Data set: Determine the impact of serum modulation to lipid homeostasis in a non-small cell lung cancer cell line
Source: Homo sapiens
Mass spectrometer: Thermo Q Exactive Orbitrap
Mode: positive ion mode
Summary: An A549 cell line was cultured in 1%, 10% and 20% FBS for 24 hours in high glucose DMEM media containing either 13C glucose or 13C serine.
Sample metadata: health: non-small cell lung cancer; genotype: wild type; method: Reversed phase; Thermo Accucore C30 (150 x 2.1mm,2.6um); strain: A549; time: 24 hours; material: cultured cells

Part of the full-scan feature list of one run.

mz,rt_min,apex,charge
300.180,2.29,3.2e5,-
286.164,2.29,2.9e5,-
376.196,2.29,2.9e5,-
319.194,2.29,2.8e5,-
369.151,2.29,2.8e5,-
371.204,2.29,2.6e5,-
513.266,2.29,2.6e5,-
271.154,2.29,2.5e5,-
253.141,2.29,2.5e5,-
381.131,2.29,2.4e5,-
427.193,2.29,2.4e5,-
335.183,2.29,2.2e5,-
241.143,2.29,2.2e5,-
299.185,2.29,2.2e5,-
444.258,2.29,2.1e5,-
474.269,2.29,2.0e5,-
420.222,2.29,2.0e5,-
415.230,2.29,1.9e5,-
255.123,2.29,1.9e5,-
351.120,2.29,1.9e5,-
467.261,2.29,1.8e5,-
343.210,2.29,1.7e5,-
209.117,2.29,1.7e5,-
457.204,2.29,1.7e5,-
419.203,2.29,1.6e5,-
312.149,2.29,1.5e5,-
464.249,2.29,1.4e5,-
397.126,2.29,1.4e5,-
333.167,2.29,1.4e5,-
555.277,2.29,1.3e5,-
463.229,2.29,1.3e5,-
307.094,2.29,1.2e5,-
419.167,2.29,1.2e5,-
527.282,2.29,1.2e5,-
370.222,2.29,1.1e5,-
339.120,2.30,8.0e5,-
365.193,2.30,6.0e5,1
413.214,2.30,4.4e5,-
453.209,2.30,3.7e5,-
397.219,2.30,3.6e5,-
